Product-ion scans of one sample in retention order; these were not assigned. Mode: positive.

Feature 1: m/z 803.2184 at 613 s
• 158.961   180
• 178.071   44
• 189.054   60
• 226.952   593
• 227.967   45
• 233.171   52
• 306.213   50
• 320.863   45
• 362.928   175
• 430.912   303
• 466.559   42
• 498.897   309
• 515.388   53
• 566.883   99
• 631.421   40
• 686.129   43
• 701.470   40
• 764.457   42
• 772.206   70
• 783.162   43
• 787.743   46
• 799.469   48
• 800.545   73
• 800.625   46
• 800.865   40
• 801.377   63
• 803.223   1000

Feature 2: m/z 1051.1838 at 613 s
• 90.977   58
• 122.985   38
• 200.950   60
• 226.950   359
• 238.302   53
• 252.880   39
• 315.819   44
• 336.925   41
• 337.109   49
• 378.910   39
• 430.920   53
• 498.906   47
• 513.391   56
• 530.835   51
• 566.906   46
• 583.882   63
• 622.445   37
• 634.885   72
• 698.471   38
• 749.856   43
• 870.839   39
• 918.041   44
• 989.896   41
• 1017.682   236
• 1018.186   286
• 1018.683   272
• 1019.199   124
• 1020.215   46
• 1047.187   95
• 1047.598   55
• 1047.698   72
• 1047.796   39
• 1048.216   63
• 1048.704   82
• 1049.196   71
• 1051.182   1000

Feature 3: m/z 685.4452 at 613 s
• 81.034   41
• 87.048   43
• 117.091   74
• 158.960   42
• 186.128   55
• 226.945   66
• 243.942   32
• 379.912   42
• 387.231   34
• 427.394   30
• 447.899   34
• 601.751   35
• 682.509   30
• 683.436   69
• 685.441   1000

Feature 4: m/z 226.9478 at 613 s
• 90.977   1000
• 158.964   352
• 159.963   24
• 226.948   30

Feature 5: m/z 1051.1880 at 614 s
• 158.961   40
• 200.957   36
• 216.925   35
• 226.951   179
• 232.126   28
• 276.948   28
• 294.936   30
• 333.205   29
• 362.932   34
• 383.215   41
• 430.909   125
• 514.671   30
• 546.252   28
• 558.446   32
• 815.560   28
• 913.018   32
• 918.037   49
• 984.911   30
• 995.229   28
• 1009.808   29
• 1017.473   29
• 1017.680   162
• 1018.187   385
• 1018.693   152
• 1019.135   34
• 1019.211   116
• 1019.687   47
• 1019.746   75
• 1024.779   42
• 1047.212   47
• 1047.676   32
• 1047.734   38
• 1048.215   171
• 1048.696   49
• 1049.232   74
• 1051.189   1000

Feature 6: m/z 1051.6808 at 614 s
• 158.964   158
• 170.826   71
• 226.951   564
• 243.936   95
• 294.933   67
• 337.101   95
• 348.170   62
• 348.955   62
• 362.926   96
• 363.930   62
• 384.279   86
• 430.907   96
• 498.890   74
• 513.382   67
• 557.427   112
• 609.289   131
• 645.092   62
• 812.870   64
• 831.887   69
• 979.672   60
• 996.202   67
• 1017.600   71
• 1017.680   365
• 1018.186   556
• 1018.692   306
• 1019.190   153
• 1019.696   69
• 1020.203   108
• 1047.701   145
• 1048.160   76
• 1048.250   136
• 1048.722   224
• 1049.214   131
• 1049.726   83
• 1049.813   74
• 1051.688   1000

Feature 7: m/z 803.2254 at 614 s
• 90.975   74
• 136.115   113
• 138.106   45
• 158.963   254
• 200.954   44
• 226.950   637
• 294.932   51
• 362.927   138
• 391.904   41
• 402.268   44
• 430.914   225
• 431.918   52
• 498.898   176
• 566.886   105
• 634.868   46
• 735.517   44
• 787.215   89
• 791.340   41
• 799.527   109
• 800.022   71
• 800.844   54
• 801.231   86
• 801.567   115
• 801.641   78
• 803.216   1000

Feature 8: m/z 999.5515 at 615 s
• 226.952   40
• 337.105   1000
• 338.107   212
• 685.439   172
• 686.440   65

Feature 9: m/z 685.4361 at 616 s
• 685.437   1000

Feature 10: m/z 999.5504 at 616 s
• 226.950   37
• 337.104   1000
• 338.108   227
• 685.436   146
• 686.440   93

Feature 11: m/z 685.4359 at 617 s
• 685.436   1000

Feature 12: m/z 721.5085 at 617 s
• 158.965   23
• 226.949   24
• 439.202   29
• 551.328   27
• 663.458   45
• 664.456   27
• 685.435   1000
• 686.439   119
• 721.512   146

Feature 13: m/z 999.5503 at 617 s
• 226.950   25
• 337.104   1000
• 338.108   218
• 339.104   28
• 685.434   191
• 686.435   94
• 999.547   26

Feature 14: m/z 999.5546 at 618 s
• 226.952   44
• 337.105   1000
• 338.108   209
• 339.111   23
• 685.435   212
• 686.443   77
• 687.445   28
• 999.551   24

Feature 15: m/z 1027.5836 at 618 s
• 226.951   217
• 362.246   30
• 362.921   46
• 365.138   1000
• 366.139   215
• 367.147   29
• 430.905   21
• 685.436   123
• 686.435   42
• 687.435   28
• 1025.660   81

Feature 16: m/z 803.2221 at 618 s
• 136.112   147
• 137.116   41
• 140.140   67
• 158.965   82
• 162.998   28
• 226.952   392
• 294.950   29
• 305.860   30
• 329.250   28
• 362.926   78
• 414.267   32
• 430.911   88
• 447.294   28
• 498.902   146
• 502.927   33
• 566.889   42
• 634.871   30
• 691.134   30
• 719.501   28
• 764.772   30
• 783.200   34
• 783.556   30
• 783.873   37
• 795.186   30
• 795.553   34
• 799.540   37
• 800.577   31
• 800.874   35
• 801.054   40
• 801.219   64
• 801.559   40
• 803.222   1000

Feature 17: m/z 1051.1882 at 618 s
• 158.966   73
• 200.948   50
• 226.952   183
• 292.143   25
• 294.934   25
• 362.921   31
• 365.137   44
• 385.288   28
• 389.306   25
• 442.992   29
• 543.209   24
• 566.894   27
• 624.869   27
• 686.436   27
• 914.841   24
• 922.645   27
• 995.183   34
• 1017.692   156
• 1018.177   174
• 1018.706   124
• 1019.171   64
• 1019.246   35
• 1019.707   76
• 1020.209   32
• 1030.044   29
• 1046.711   50
• 1046.767   29
• 1047.218   79
• 1047.675   30
• 1047.820   24
• 1048.198   38
• 1048.249   58
• 1048.715   73
• 1048.979   26
• 1049.219   75
• 1051.194   1000

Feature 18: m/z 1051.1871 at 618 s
• 149.094   19
• 188.103   15
• 226.951   101
• 249.117   25
• 268.865   20
• 295.106   16
• 337.095   15
• 356.983   14
• 357.164   14
• 362.922   31
• 365.129   17
• 410.848   14
• 430.908   22
• 453.212   15
• 479.125   14
• 513.401   14
• 557.419   21
• 625.265   16
• 651.126   16
• 685.409   17
• 708.968   15
• 809.865   14
• 1017.695   56
• 1017.791   19
• 1018.188   72
• 1018.685   51
• 1019.187   75
• 1020.096   15
• 1046.710   34
• 1047.215   21
• 1047.724   46
• 1048.209   59
• 1048.712   146
• 1048.975   16
• 1049.218   60
• 1051.188   1000

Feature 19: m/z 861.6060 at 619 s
• 87.044   47
• 158.965   69
• 201.072   73
• 206.142   34
• 216.923   45
• 226.952   188
• 233.176   37
• 294.928   46
• 308.973   30
• 327.053   36
• 354.856   30
• 362.926   71
• 380.249   30
• 387.246   37
• 389.264   29
• 420.886   46
• 430.899   47
• 453.009   30
• 545.415   29
• 558.854   30
• 581.585   32
• 635.640   34
• 670.969   28
• 679.449   28
• 727.978   47
• 779.479   32
• 802.959   35
• 803.208   38
• 809.759   29
• 845.604   35
• 858.187   30
• 858.596   41
• 859.565   41
• 859.876   30
• 859.950   31
• 861.600   1000

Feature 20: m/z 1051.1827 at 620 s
• 149.099   31
• 158.967   29
• 170.160   16
• 214.113   15
• 226.949   99
• 249.112   21
• 296.899   17
• 362.926   40
• 404.908   18
• 420.890   16
• 430.920   26
• 498.904   23
• 513.396   15
• 565.278   16
• 609.281   20
• 679.920   16
• 763.466   15
• 786.021   24
• 917.537   18
• 918.025   20
• 1017.004   19
• 1017.675   41
• 1018.190   74
• 1018.698   39
• 1019.221   34
• 1030.207   20
• 1040.176   16
• 1042.603   18
• 1046.695   27
• 1047.199   61
• 1047.722   74
• 1048.197   98
• 1048.710   134
• 1049.061   22
• 1049.218   97
• 1051.187   1000

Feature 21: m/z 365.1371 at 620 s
• 80.949   12
• 90.977   262
• 128.065   9
• 139.123   13
• 144.178   8
• 158.965   180
• 160.961   10
• 161.017   8
• 162.999   15
• 178.981   6
• 226.895   8
• 226.952   211
• 227.952   7
• 228.963   21
• 230.987   23
• 296.993   8
• 302.958   5
• 320.182   7
• 321.855   6
• 326.179   6
• 354.931   10
• 362.208   6
• 362.242   6
• 363.173   5
• 363.240   25
• 365.135   1000

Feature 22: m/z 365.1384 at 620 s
• 90.977   208
• 145.030   13
• 157.169   11
• 158.963   199
• 159.961   12
• 162.997   19
• 184.888   10
• 226.918   23
• 226.951   201
• 227.954   19
• 243.047   7
• 243.079   6
• 243.097   6
• 272.240   10
• 288.096   10
• 299.951   5
• 338.982   9
• 346.954   7
• 362.240   6
• 363.048   8
• 363.239   24
• 363.295   6
• 365.136   1000

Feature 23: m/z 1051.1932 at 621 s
• 144.079   12
• 226.945   36
• 230.981   12
• 265.958   24
• 268.129   17
• 274.997   12
• 301.150   12
• 336.927   17
• 362.926   21
• 365.136   12
• 488.318   12
• 515.901   12
• 557.423   14
• 577.319   14
• 624.850   12
• 680.668   12
• 697.335   13
• 719.435   12
• 817.069   15
• 995.436   13
• 996.906   16
• 1017.623   16
• 1017.690   58
• 1018.184   40
• 1018.701   44
• 1019.189   30
• 1019.700   15
• 1022.463   13
• 1034.834   16
• 1046.727   19
• 1047.203   72
• 1047.722   78
• 1048.205   146
• 1048.705   72
• 1049.216   48
• 1051.184   1000

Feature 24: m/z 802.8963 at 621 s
• 90.977   73
• 134.001   35
• 136.110   196
• 137.112   45
• 158.964   120
• 160.968   36
• 226.950   680
• 233.176   62
• 261.176   34
• 293.192   35
• 353.010   32
• 362.925   119
• 430.915   140
• 498.894   116
• 545.361   41
• 639.745   32
• 720.542   38
• 735.470   39
• 745.029   49
• 748.184   33
• 768.188   37
• 790.977   32
• 798.376   37
• 798.845   35
• 799.237   46
• 799.501   40
• 800.538   129
• 800.886   59
• 801.222   56
• 802.886   1000

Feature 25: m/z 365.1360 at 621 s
• 88.104   12
• 90.952   12
• 90.977   218
• 129.990   8
• 158.963   211
• 159.963   15
• 161.016   9
• 183.001   6
• 184.886   7
• 195.007   14
• 226.918   22
• 226.951   240
• 226.985   14
• 227.955   8
• 228.954   40
• 229.004   10
• 230.991   6
• 243.096   21
• 244.102   13
• 250.952   9
• 279.102   9
• 295.095   6
• 327.034   9
• 344.111   8
• 350.855   12
• 362.395   6
• 363.084   11
• 363.151   17
• 363.209   13
• 363.250   11
• 365.136   1000

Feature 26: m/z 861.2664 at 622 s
• 97.063   19
• 158.967   30
• 184.885   19
• 226.948   114
• 227.952   23
• 252.873   31
• 276.966   19
• 344.234   19
• 437.281   35
• 438.790   20
• 487.340   20
• 519.034   20
• 525.353   19
• 528.969   20
• 588.912   22
• 692.811   40
• 710.264   23
• 742.762   19
• 803.230   44
• 810.909   24
• 822.889   26
• 826.577   23
• 833.908   22
• 841.581   22
• 852.153   19
• 858.610   24
• 859.067   20
• 859.294   62
• 859.598   23
• 859.621   24
• 861.266   1000

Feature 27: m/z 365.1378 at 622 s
• 90.978   123
• 91.980   8
• 97.879   12
• 105.030   8
• 123.043   7
• 126.972   7
• 129.956   8
• 129.989   6
• 149.019   7
• 158.963   172
• 160.917   11
• 160.969   6
• 163.997   7
• 184.893   9
• 226.951   201
• 227.955   33
• 228.957   33
• 229.131   10
• 231.758   6
• 231.989   6
• 240.236   6
• 243.033   7
• 250.022   9
• 293.063   8
• 297.057   7
• 299.052   10
• 311.821   11
• 319.141   9
• 362.979   6
• 363.144   6
• 363.174   11
• 363.248   10
• 365.136   1000

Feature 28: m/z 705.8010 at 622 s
• 90.975   114
• 158.962   246
• 163.001   49
• 226.951   1000
• 228.958   40
• 294.938   67
• 311.931   48
• 337.096   66
• 343.125   47
• 362.867   44
• 362.926   304
• 365.136   114
• 366.134   83
• 419.397   47
• 430.915   495
• 431.907   73
• 432.922   59
• 447.920   60
• 461.986   41
• 498.903   95
• 566.899   98
• 666.992   44
• 678.379   54
• 686.130   86
• 686.819   95
• 687.128   83
• 687.474   44
• 702.435   49
• 702.537   47
• 703.781   40
• 705.804   840

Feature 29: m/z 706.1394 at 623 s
• 87.043   66
• 90.978   69
• 158.963   252
• 175.132   41
• 226.952   711
• 294.942   58
• 337.102   91
• 362.923   372
• 363.929   95
• 365.133   135
• 366.143   115
• 430.857   53
• 430.911   606
• 435.292   40
• 498.896   175
• 566.886   222
• 591.362   41
• 669.919   72
• 670.423   43
• 671.060   42
• 686.793   94
• 687.151   67
• 687.467   87
• 690.141   46
• 703.816   56
• 703.857   61
• 704.158   124
• 704.476   286
• 706.141   1000

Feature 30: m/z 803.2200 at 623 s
• 140.147   21
• 158.964   64
• 226.951   341
• 258.959   18
• 295.092   19
• 302.827   20
• 362.918   78
• 430.263   22
• 430.914   102
• 431.926   45
• 494.002   19
• 498.897   31
• 525.857   24
• 566.870   29
• 687.132   18
• 751.001   17
• 765.394   19
• 783.543   31
• 787.863   19
• 792.903   19
• 797.415   21
• 799.647   22
• 800.049   31
• 800.518   18
• 800.879   36
• 801.231   92
• 801.499   29
• 801.585   49
• 803.219   1000

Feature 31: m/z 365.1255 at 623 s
• 90.976   683
• 137.054   39
• 158.963   712
• 162.997   78
• 164.034   35
• 186.002   28
• 196.972   29
• 211.228   38
• 226.004   26
• 226.950   1000
• 227.956   31
• 229.001   22
• 243.099   26
• 252.023   46
• 252.873   25
• 260.002   64
• 294.975   24
• 296.991   33
• 299.118   36
• 309.130   26
• 310.171   36
• 362.228   26
• 363.174   46
• 363.208   86
• 363.283   45

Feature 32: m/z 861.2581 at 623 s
• 117.096   27
• 170.121   22
• 226.949   96
• 230.986   23
• 267.185   24
• 297.007   28
• 352.890   26
• 362.915   22
• 422.293   30
• 430.937   27
• 447.292   23
• 544.704   23
• 547.367   24
• 549.429   25
• 550.423   26
• 556.861   22
• 574.228   22
• 584.886   25
• 587.551   23
• 589.867   22
• 802.898   49
• 803.209   27
• 803.876   31
• 835.108   24
• 840.901   21
• 841.573   27
• 842.593   27
• 849.111   23
• 854.163   21
• 856.005   25
• 857.588   23
• 857.738   31
• 859.087   53
• 859.394   36
• 859.563   54
• 861.263   1000

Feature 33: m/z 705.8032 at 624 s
• 81.023   26
• 90.977   37
• 101.099   36
• 117.092   29
• 158.963   172
• 226.952   627
• 227.947   32
• 229.148   26
• 244.167   24
• 265.966   52
• 298.972   25
• 320.230   30
• 336.935   26
• 343.896   24
• 362.928   223
• 365.135   121
• 379.761   27
• 430.843   24
• 430.912   457
• 431.898   25
• 434.945   27
• 498.894   127
• 516.298   31
• 540.931   30
• 566.899   84
• 687.127   55
• 687.470   39
• 688.139   30
• 703.000   34
• 703.813   60
• 704.138   38
• 705.803   1000

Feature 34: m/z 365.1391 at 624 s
• 90.976   226
• 91.981   7
• 101.072   13
• 158.963   170
• 159.967   16
• 162.997   27
• 172.079   7
• 226.839   10
• 226.904   12
• 226.951   260
• 227.951   7
• 230.997   5
• 243.099   37
• 247.120   7
• 294.941   6
• 296.996   7
• 298.964   13
• 330.323   9
• 331.017   10
• 361.990   13
• 363.245   8
• 365.135   1000

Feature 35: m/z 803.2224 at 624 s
• 136.111   38
• 140.142   30
• 158.963   112
• 226.950   266
• 243.951   19
• 248.164   19
• 294.932   20
• 329.238   20
• 362.921   40
• 430.909   32
• 435.949   25
• 479.132   25
• 498.898   64
• 520.283   21
• 566.884   25
• 668.915   22
• 767.769   27
• 769.728   19
• 783.839   18
• 786.425   18
• 797.863   23
• 798.305   22
• 800.309   18
• 800.979   22
• 801.043   19
• 801.529   22
• 801.568   49
• 801.678   24
• 803.223   1000

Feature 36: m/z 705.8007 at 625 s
• 87.047   42
• 90.975   37
• 158.963   127
• 163.001   30
• 226.950   509
• 294.945   22
• 305.796   23
• 362.927   78
• 363.930   21
• 365.135   85
• 366.141   34
• 430.912   228
• 431.914   51
• 498.915   28
• 566.880   24
• 616.404   25
• 647.497   27
• 686.803   45
• 687.130   24
• 687.456   29
• 690.134   26
• 692.320   21
• 702.828   24
• 703.778   24
• 703.841   22
• 704.144   68
• 705.804   1000

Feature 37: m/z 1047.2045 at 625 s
• 149.095   118
• 177.125   36
• 200.955   36
• 201.951   35
• 226.949   310
• 249.106   37
• 293.131   69
• 298.030   38
• 362.925   58
• 383.264   70
• 430.918   96
• 431.931   41
• 434.957   48
• 498.893   66
• 513.389   38
• 514.404   38
• 533.090   39
• 557.423   39
• 770.848   53
• 861.618   50
• 868.276   35
• 899.944   39
• 917.520   56
• 918.053   42
• 932.352   38
• 974.803   41
• 977.754   44
• 1011.178   36
• 1019.697   65
• 1021.255   37
• 1023.717   102
• 1024.189   95
• 1024.678   47
• 1044.217   62
• 1044.726   62
• 1047.205   1000

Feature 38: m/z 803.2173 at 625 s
• 90.977   33
• 158.961   22
• 187.038   21
• 226.951   312
• 342.912   21
• 351.364   23
• 362.926   52
• 430.913   72
• 447.308   31
• 498.912   47
• 524.355   23
• 564.393   20
• 612.414   23
• 634.892   26
• 679.448   20
• 690.999   21
• 705.853   21
• 728.465   21
• 748.480   22
• 764.723   23
• 794.058   23
• 799.536   34
• 799.646   27
• 801.524   26
• 801.565   24
• 803.219   1000

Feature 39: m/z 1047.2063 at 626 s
• 87.045   38
• 144.078   32
• 149.095   31
• 200.953   37
• 226.950   341
• 273.116   35
• 283.270   28
• 287.151   27
• 299.978   41
• 362.925   58
• 430.905   54
• 432.917   27
• 434.747   38
• 472.880   27
• 498.902   27
• 513.396   46
• 558.428   28
• 624.874   50
• 638.927   28
• 702.850   34
• 770.843   31
• 807.019   32
• 917.531   39
• 918.043   43
• 960.377   34
• 1017.675   54
• 1018.660   32
• 1023.697   96
• 1044.191   37
• 1044.252   36
• 1044.705   54
• 1047.202   1000

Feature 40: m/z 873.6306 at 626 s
• 90.972   21
• 158.962   97
• 212.167   32
• 226.950   275
• 337.104   57
• 362.925   123
• 430.919   62
• 498.900   22
• 506.611   27
• 559.519   1000
• 559.587   32
• 560.522   350
• 561.518   47
• 566.881   68
• 567.883   25
• 634.889   32
• 804.804   20
• 849.580   48
• 850.060   34
• 869.587   34
• 869.907   21
• 870.591   49
• 870.664   22
• 870.921   27
• 871.597   26
• 871.698   21

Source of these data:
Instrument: maXis
Study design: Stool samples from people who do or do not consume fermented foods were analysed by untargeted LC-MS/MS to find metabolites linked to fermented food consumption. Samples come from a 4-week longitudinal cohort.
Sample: run type: blank
Study: Danone fermentation study
